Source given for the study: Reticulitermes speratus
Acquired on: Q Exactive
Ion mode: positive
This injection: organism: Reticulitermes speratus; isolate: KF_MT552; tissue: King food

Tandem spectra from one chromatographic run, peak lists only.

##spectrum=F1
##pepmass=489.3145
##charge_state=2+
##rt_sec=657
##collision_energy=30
# m/z,rel. int.
73.029,9
80.055,10
87.045,16
89.061,100
91.594,14
102.068,14
113.060,8
124.081,7
133.086,78
177.113,40
END

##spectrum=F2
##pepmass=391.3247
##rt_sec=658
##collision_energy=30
# m/z,rel. int.
57.071,11
71.086,16
95.086,4
149.024,100
150.027,8
167.034,10
247.242,6
265.253,9
339.289,7
355.285,4
END

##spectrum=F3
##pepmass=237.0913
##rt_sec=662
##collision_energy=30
# m/z,rel. int.
97.008,30
106.993,40
111.985,16
125.003,94
130.979,9
134.987,29
149.024,10
152.998,100
167.050,10
174.021,12
END

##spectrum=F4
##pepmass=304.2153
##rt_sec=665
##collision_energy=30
# m/z,rel. int.
69.071,26
111.117,100
112.121,8
199.170,7
END

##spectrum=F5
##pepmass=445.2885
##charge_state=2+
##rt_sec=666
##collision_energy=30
# m/z,rel. int.
80.055,13
87.045,12
89.061,100
91.591,15
102.068,11
111.118,10
124.081,10
133.086,75
177.112,32
399.269,13
END

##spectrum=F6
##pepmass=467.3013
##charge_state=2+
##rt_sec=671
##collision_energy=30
# m/z,rel. int.
73.029,13
80.055,12
87.045,15
89.061,100
91.595,9
102.068,17
124.081,14
133.086,82
155.099,8
177.113,26
END

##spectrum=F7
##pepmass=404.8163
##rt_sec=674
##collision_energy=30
# m/z,rel. int.
97.065,99
109.102,72
121.101,66
225.042,89
225.280,100
318.863,93
336.875,89
END

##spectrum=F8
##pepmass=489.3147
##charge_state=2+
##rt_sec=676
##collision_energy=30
# m/z,rel. int.
80.055,14
87.045,9
89.061,100
97.065,9
102.068,16
124.081,18
133.086,78
175.097,9
177.113,23
283.176,8
END

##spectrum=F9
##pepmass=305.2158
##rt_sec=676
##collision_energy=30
# m/z,rel. int.
69.071,30
111.117,100
112.121,19
199.169,7
END

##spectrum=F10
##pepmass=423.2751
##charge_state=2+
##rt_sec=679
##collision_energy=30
# m/z,rel. int.
80.055,16
89.061,100
91.593,57
102.069,19
127.112,21
133.086,76
149.023,18
177.113,38
247.700,16
520.349,18
END

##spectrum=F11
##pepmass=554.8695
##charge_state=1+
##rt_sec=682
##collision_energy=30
# m/z,rel. int.
78.976,67
89.060,98
107.998,80
133.086,100
136.871,76
548.480,86
END

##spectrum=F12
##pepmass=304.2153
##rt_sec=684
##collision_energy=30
# m/z,rel. int.
69.071,26
111.117,100
112.121,8
199.170,8
END

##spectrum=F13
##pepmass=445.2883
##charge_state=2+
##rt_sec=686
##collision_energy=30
# m/z,rel. int.
73.029,12
80.055,8
87.045,14
89.060,100
91.592,10
102.068,14
124.081,10
133.086,86
155.100,8
177.113,28
END

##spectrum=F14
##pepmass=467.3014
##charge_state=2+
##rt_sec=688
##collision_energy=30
# m/z,rel. int.
73.029,8
80.055,13
87.045,7
89.061,100
91.594,8
102.068,14
124.081,9
133.086,81
155.099,10
177.112,29
END

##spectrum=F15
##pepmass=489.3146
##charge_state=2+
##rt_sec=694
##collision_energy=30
# m/z,rel. int.
73.029,8
80.055,14
87.045,11
89.060,100
91.594,12
97.066,10
99.045,10
102.068,11
133.086,77
177.113,25
END

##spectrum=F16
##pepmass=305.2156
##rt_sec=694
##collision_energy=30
# m/z,rel. int.
69.071,30
111.117,100
112.121,18
199.170,6
END

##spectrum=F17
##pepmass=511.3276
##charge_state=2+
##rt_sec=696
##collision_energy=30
# m/z,rel. int.
89.061,100
91.595,17
97.066,16
133.086,85
177.113,44
215.664,17
294.920,17
318.460,16
392.107,16
723.717,16
END

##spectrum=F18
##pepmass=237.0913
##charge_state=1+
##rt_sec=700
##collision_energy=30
# m/z,rel. int.
97.008,28
106.993,34
111.985,13
125.003,100
130.979,12
134.987,31
148.990,10
149.024,11
152.998,95
167.050,12
END

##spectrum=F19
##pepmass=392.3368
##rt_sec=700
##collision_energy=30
# m/z,rel. int.
57.071,12
71.086,15
149.024,100
150.027,26
167.034,8
247.242,6
265.253,7
339.291,6
END

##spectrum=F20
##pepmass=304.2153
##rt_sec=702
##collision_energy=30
# m/z,rel. int.
69.071,27
111.117,100
112.121,8
199.170,7
END

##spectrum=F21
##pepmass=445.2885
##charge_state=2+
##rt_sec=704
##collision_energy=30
# m/z,rel. int.
69.071,11
73.029,12
80.055,13
89.060,100
91.591,11
102.068,11
111.118,11
133.086,72
177.112,29
203.128,10
END

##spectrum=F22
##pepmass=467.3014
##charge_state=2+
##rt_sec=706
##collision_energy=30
# m/z,rel. int.
73.029,13
80.055,10
87.045,11
89.061,100
90.064,6
91.594,7
102.068,13
124.081,8
133.086,73
177.112,25
END

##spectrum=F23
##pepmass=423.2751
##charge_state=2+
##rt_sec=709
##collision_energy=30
# m/z,rel. int.
80.055,18
89.060,100
91.595,30
102.068,15
127.112,19
133.086,63
149.023,21
177.113,29
378.088,15
406.046,18
END

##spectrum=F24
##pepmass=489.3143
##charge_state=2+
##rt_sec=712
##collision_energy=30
# m/z,rel. int.
73.029,12
80.056,11
87.045,10
89.061,100
91.594,23
102.068,15
123.118,6
133.086,71
177.112,19
905.400,6
END

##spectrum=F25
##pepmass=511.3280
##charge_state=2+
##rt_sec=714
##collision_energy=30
# m/z,rel. int.
87.045,19
89.061,100
91.591,58
97.065,16
102.068,18
133.087,79
133.095,16
177.112,29
256.574,14
347.229,15
END

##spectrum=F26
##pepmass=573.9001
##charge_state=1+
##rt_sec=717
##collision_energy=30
# m/z,rel. int.
99.045,85
151.073,85
163.196,100
338.871,87
562.088,100
END

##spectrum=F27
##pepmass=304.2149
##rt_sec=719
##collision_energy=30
# m/z,rel. int.
69.071,26
111.117,100
112.121,8
199.170,7
END

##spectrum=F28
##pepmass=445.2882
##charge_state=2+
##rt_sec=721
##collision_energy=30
# m/z,rel. int.
80.055,10
87.045,10
89.061,100
91.595,11
102.068,10
111.117,9
133.086,67
177.113,23
203.128,7
359.027,7
END

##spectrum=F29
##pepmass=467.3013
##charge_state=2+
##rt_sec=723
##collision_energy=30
# m/z,rel. int.
73.029,9
80.055,9
87.045,12
89.061,100
102.068,17
124.081,11
133.086,88
155.099,9
177.112,31
221.138,8
END

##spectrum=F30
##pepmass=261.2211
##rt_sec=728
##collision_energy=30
# m/z,rel. int.
113.964,16
135.946,48
136.954,17
141.959,84
153.956,48
159.970,100
177.957,19
179.000,34
185.985,22
202.016,17
END

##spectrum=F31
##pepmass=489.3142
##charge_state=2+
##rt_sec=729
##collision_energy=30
# m/z,rel. int.
73.029,13
80.055,9
87.045,14
89.061,100
91.593,11
97.066,9
124.081,11
133.086,88
155.099,9
177.113,25
END

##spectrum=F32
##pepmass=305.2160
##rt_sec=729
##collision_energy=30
# m/z,rel. int.
69.071,28
111.117,100
112.121,19
199.170,7
END

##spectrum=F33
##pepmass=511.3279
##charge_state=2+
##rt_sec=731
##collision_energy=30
# m/z,rel. int.
89.060,100
91.591,28
91.596,17
133.086,83
177.113,35
189.271,16
265.137,15
294.921,20
428.794,18
699.280,16
END

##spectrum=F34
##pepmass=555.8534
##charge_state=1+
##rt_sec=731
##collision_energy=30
# m/z,rel. int.
84.977,49
89.061,100
194.224,59
436.152,68
485.721,64
END

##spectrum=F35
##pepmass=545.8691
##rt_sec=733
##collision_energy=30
# m/z,rel. int.
50.332,26
64.095,28
70.642,35
77.820,33
88.186,33
91.593,100
123.116,35
148.631,38
END

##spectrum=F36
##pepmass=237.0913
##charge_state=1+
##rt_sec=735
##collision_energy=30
# m/z,rel. int.
97.008,27
106.993,34
111.985,14
125.003,100
130.980,13
134.987,32
149.024,14
152.998,90
167.050,12
179.144,10
END

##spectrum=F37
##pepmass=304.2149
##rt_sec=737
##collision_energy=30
# m/z,rel. int.
69.071,26
111.117,100
112.121,8
199.170,8
END

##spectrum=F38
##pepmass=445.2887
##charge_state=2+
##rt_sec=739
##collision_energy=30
# m/z,rel. int.
80.055,10
89.061,100
91.594,15
111.117,9
124.081,12
133.086,86
155.099,12
177.112,37
203.128,10
359.030,13
END

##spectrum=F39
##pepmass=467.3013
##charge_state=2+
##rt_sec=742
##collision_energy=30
# m/z,rel. int.
73.029,12
80.055,16
87.045,13
89.061,100
91.591,6
102.068,11
124.081,13
133.086,98
155.100,9
177.112,33
END

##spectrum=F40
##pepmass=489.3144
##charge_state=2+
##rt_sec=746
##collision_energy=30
# m/z,rel. int.
87.045,12
89.061,100
91.594,17
102.068,17
124.081,8
133.086,80
177.112,26
361.157,15
417.220,35
473.281,30
END

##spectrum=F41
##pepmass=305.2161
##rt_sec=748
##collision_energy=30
# m/z,rel. int.
69.071,29
111.117,100
112.121,19
199.170,7
END

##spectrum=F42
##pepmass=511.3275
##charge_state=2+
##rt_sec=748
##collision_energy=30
# m/z,rel. int.
89.060,98
91.590,26
91.596,17
133.086,100
177.113,25
276.911,14
294.919,12
542.901,12
623.786,12
740.348,12
END

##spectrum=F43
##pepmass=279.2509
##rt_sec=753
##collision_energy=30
# m/z,rel. int.
57.071,7
135.946,5
149.024,100
150.027,11
153.956,5
END

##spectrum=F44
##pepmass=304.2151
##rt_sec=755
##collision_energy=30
# m/z,rel. int.
69.071,26
111.117,100
112.121,8
199.170,7
END

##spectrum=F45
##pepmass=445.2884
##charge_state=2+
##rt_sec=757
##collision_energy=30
# m/z,rel. int.
73.029,9
80.055,9
87.045,10
89.061,100
91.596,9
102.068,15
124.081,9
133.086,65
155.099,9
177.113,26
END

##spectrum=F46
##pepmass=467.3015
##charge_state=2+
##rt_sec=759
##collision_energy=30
# m/z,rel. int.
73.029,11
80.055,12
87.045,13
89.061,100
91.591,7
102.068,13
133.086,77
177.112,27
221.138,8
283.176,7
END

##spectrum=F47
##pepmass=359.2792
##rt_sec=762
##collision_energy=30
# m/z,rel. int.
57.034,65
57.071,53
71.086,54
75.045,82
101.024,68
132.045,93
276.872,46
277.928,52
294.940,56
295.939,100
END

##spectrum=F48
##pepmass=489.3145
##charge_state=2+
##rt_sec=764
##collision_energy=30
# m/z,rel. int.
73.029,8
87.045,17
89.061,100
91.595,23
97.065,9
102.068,10
124.081,13
133.086,90
177.113,28
221.139,8
END

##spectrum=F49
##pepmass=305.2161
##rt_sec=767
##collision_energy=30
# m/z,rel. int.
69.071,30
111.117,100
112.121,18
199.170,7
END

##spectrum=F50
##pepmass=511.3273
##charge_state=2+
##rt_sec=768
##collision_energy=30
# m/z,rel. int.
89.060,100
91.590,14
91.595,17
102.068,12
124.081,13
133.086,74
177.112,25
293.469,11
425.146,14
739.794,12
END

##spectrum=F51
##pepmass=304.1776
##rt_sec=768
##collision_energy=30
# m/z,rel. int.
69.071,25
111.117,100
112.121,8
199.169,7
END

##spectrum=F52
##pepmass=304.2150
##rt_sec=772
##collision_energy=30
# m/z,rel. int.
69.071,26
111.117,100
112.121,8
199.170,7
END

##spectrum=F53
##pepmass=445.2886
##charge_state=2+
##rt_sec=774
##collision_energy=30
# m/z,rel. int.
73.029,10
80.055,12
87.045,11
89.061,100
91.591,10
102.068,9
124.081,12
133.086,84
177.113,25
203.128,12
END

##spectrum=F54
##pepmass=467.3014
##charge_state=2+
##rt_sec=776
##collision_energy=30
# m/z,rel. int.
73.029,11
80.055,10
87.045,11
89.061,100
102.068,11
124.081,14
133.086,77
146.095,7
155.100,7
177.112,29
END

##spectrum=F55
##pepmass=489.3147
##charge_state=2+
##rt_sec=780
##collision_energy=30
# m/z,rel. int.
73.029,13
80.055,12
87.045,15
89.061,100
91.594,23
102.068,12
131.071,9
133.086,91
177.113,36
221.140,9
END

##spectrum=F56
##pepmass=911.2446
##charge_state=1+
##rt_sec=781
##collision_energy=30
# m/z,rel. int.
103.076,53
109.962,17
422.019,17
507.695,19
554.005,100
711.385,19
END

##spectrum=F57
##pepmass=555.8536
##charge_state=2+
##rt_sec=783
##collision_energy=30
# m/z,rel. int.
89.060,97
91.592,100
133.086,38
163.263,24
177.112,44
215.453,25
376.776,24
399.643,23
446.827,23
478.732,23
END

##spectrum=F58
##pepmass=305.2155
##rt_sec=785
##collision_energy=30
# m/z,rel. int.
69.071,29
111.117,100
112.121,20
199.170,7
END

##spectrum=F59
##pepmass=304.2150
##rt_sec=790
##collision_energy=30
# m/z,rel. int.
69.071,27
111.117,100
112.121,8
199.170,7
END

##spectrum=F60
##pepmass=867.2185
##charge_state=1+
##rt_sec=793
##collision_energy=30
# m/z,rel. int.
103.076,92
147.102,18
407.834,18
554.006,100
END

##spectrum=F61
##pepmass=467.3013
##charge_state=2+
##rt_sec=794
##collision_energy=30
# m/z,rel. int.
71.086,11
80.055,7
85.102,8
87.045,7
89.061,100
102.068,8
133.086,79
177.112,26
221.139,6
283.175,8
END

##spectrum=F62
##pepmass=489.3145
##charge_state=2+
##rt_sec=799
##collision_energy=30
# m/z,rel. int.
73.029,11
80.055,11
87.045,14
89.061,100
91.595,9
102.068,15
133.086,84
155.100,10
169.086,8
177.112,22
END

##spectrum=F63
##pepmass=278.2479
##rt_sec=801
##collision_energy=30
# m/z,rel. int.
57.071,7
149.024,100
END

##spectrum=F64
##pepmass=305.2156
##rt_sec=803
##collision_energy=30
# m/z,rel. int.
69.071,29
111.117,100
112.121,19
199.170,7
END

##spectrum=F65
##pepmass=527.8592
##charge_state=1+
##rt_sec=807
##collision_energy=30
# m/z,rel. int.
75.050,29
109.065,31
123.081,31
133.882,32
336.802,40
358.208,34
370.222,35
415.027,43
422.803,100
478.930,38
END

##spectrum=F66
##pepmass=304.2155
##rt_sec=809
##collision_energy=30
# m/z,rel. int.
69.071,26
111.117,100
112.121,7
199.170,7
END

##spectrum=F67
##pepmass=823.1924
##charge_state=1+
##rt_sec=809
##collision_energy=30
# m/z,rel. int.
59.050,29
103.076,58
121.015,13
153.912,12
282.193,14
294.905,11
304.780,12
457.390,18
554.011,100
657.117,15
END

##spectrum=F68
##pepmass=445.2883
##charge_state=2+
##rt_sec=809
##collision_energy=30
# m/z,rel. int.
73.029,9
80.055,12
87.045,12
89.061,100
102.068,12
111.117,11
133.086,83
155.099,11
177.113,36
359.030,11
END

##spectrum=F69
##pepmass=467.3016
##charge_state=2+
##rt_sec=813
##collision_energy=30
# m/z,rel. int.
73.029,9
80.055,15
87.045,14
89.061,100
91.592,11
102.068,14
124.081,9
133.086,80
155.099,7
177.112,34
END

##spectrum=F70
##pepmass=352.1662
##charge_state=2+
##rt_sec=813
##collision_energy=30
# m/z,rel. int.
91.592,11
94.066,16
109.102,5
335.139,22
335.641,12
343.653,33
344.155,18
344.656,5
352.167,100
626.000,4
END

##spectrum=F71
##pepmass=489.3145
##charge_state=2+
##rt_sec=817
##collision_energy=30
# m/z,rel. int.
73.029,15
80.055,9
87.045,9
89.061,100
91.594,17
102.068,16
124.081,8
133.086,89
155.099,13
177.113,26
END

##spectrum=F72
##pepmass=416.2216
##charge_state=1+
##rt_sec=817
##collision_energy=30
# m/z,rel. int.
55.935,97
71.930,53
90.948,92
95.087,55
109.102,70
123.081,55
135.023,74
151.977,61
153.035,58
345.220,100
END

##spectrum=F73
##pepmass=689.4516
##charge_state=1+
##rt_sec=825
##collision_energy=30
# m/z,rel. int.
267.162,15
285.174,87
286.177,14
303.185,100
304.188,15
341.200,36
345.231,9
359.210,29
387.206,52
388.209,11
END

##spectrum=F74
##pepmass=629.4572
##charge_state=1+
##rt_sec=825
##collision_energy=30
# m/z,rel. int.
135.024,9
173.040,14
285.243,19
345.222,100
346.225,16
363.232,22
387.269,12
517.405,28
518.408,12
525.408,11
END

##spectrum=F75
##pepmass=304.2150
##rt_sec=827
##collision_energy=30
# m/z,rel. int.
69.071,26
111.117,100
112.121,8
199.170,7
END

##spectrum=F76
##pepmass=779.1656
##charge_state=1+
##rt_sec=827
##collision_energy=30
# m/z,rel. int.
56.050,32
59.050,88
67.083,35
103.076,100
148.121,36
276.751,36
554.006,95
593.746,39
698.614,45
765.832,37
END

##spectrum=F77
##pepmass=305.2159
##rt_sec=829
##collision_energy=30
# m/z,rel. int.
69.071,29
111.117,100
112.121,18
199.170,7
END

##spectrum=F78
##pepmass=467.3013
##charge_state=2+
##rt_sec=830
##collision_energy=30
# m/z,rel. int.
73.029,6
80.055,11
87.045,10
89.061,100
91.590,7
102.068,7
124.081,9
133.086,83
177.112,27
221.139,8
END

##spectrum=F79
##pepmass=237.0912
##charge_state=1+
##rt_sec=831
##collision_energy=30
# m/z,rel. int.
97.008,27
106.993,33
111.985,12
125.003,100
130.980,9
134.987,31
149.024,11
152.998,91
167.050,9
179.143,11
END

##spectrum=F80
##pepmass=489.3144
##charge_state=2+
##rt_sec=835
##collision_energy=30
# m/z,rel. int.
73.029,9
80.055,10
87.044,18
89.061,100
91.593,12
102.068,16
133.086,74
155.600,6
177.112,21
306.601,6
END

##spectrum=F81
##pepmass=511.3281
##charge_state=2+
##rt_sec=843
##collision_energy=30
# m/z,rel. int.
80.055,14
89.061,100
91.590,22
91.596,25
97.065,16
133.086,74
177.113,32
294.921,12
344.634,12
366.907,12
END

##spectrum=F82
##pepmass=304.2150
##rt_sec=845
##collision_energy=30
# m/z,rel. int.
69.071,26
111.117,100
112.121,8
199.170,7
END

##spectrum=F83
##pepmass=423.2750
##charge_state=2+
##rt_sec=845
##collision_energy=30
# m/z,rel. int.
80.055,16
89.061,100
91.589,19
91.595,40
102.069,18
127.113,25
133.086,88
149.024,59
177.113,18
251.048,24
END

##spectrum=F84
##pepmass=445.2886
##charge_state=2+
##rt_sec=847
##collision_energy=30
# m/z,rel. int.
73.029,9
80.055,10
89.061,100
102.068,20
131.070,9
133.086,78
155.100,9
177.112,32
199.125,10
203.129,10
END

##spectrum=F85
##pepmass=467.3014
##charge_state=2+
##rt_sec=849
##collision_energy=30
# m/z,rel. int.
73.029,9
80.055,13
87.045,18
89.061,100
91.592,11
102.068,13
124.081,14
133.086,95
177.113,29
221.139,9
END

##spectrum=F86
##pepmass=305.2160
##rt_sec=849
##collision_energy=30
# m/z,rel. int.
69.071,30
111.117,100
112.121,19
199.170,7
END

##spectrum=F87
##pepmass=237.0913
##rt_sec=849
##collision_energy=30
# m/z,rel. int.
97.008,30
106.993,33
111.985,11
125.003,100
130.980,8
134.987,31
148.990,10
149.024,12
152.998,84
195.045,8
END

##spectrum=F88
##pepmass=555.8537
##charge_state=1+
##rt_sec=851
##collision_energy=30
# m/z,rel. int.
51.767,22
91.589,47
91.595,100
92.122,24
99.598,22
211.099,28
240.351,26
347.731,33
END

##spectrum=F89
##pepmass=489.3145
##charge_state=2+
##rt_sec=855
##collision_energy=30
# m/z,rel. int.
80.055,13
87.045,14
89.061,100
90.064,7
91.593,12
102.068,8
133.086,81
134.090,8
177.113,26
221.139,11
END

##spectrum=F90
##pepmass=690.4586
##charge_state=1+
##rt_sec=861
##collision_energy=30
# m/z,rel. int.
55.086,37
85.029,46
103.938,43
221.117,100
264.051,49
543.298,53
631.838,51
END

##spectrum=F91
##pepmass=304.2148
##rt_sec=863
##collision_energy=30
# m/z,rel. int.
69.071,26
111.117,100
112.121,8
199.170,7
END

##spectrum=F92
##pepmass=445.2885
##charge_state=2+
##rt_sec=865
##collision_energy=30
# m/z,rel. int.
87.045,9
89.061,100
91.594,16
102.068,10
111.118,10
124.081,8
133.086,74
177.113,23
221.140,7
359.027,8
END

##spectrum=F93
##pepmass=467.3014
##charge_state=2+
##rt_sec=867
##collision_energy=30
# m/z,rel. int.
73.029,7
80.055,13
87.045,14
89.061,100
91.591,8
102.068,14
124.082,7
133.086,74
146.094,8
177.112,26
END

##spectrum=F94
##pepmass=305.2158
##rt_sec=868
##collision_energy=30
# m/z,rel. int.
69.071,29
111.117,100
112.121,18
199.169,6
END

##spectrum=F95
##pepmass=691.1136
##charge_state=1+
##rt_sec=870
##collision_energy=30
# m/z,rel. int.
56.050,41
59.050,76
65.914,20
70.052,19
72.983,19
103.076,37
379.279,21
554.008,100
559.986,27
603.168,24
END

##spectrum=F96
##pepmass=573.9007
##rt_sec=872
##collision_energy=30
# m/z,rel. int.
58.004,45
298.081,59
387.378,55
426.795,100
END

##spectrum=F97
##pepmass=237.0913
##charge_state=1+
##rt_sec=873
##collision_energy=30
# m/z,rel. int.
97.008,32
106.993,37
111.985,10
125.003,100
130.979,11
134.987,33
149.024,13
152.998,96
167.050,13
195.045,9
END

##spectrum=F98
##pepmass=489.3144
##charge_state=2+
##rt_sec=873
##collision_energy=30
# m/z,rel. int.
80.055,11
87.045,9
89.061,100
91.591,22
97.066,8
102.068,12
123.081,7
133.086,77
177.113,29
912.850,8
END

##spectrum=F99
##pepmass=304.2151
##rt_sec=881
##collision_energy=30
# m/z,rel. int.
69.071,26
111.117,100
112.121,8
199.170,8
END

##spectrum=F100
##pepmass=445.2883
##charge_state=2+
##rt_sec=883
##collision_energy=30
# m/z,rel. int.
73.029,10
80.055,16
89.060,100
91.589,12
91.596,20
102.068,10
133.086,72
177.112,27
203.128,9
359.030,10
END
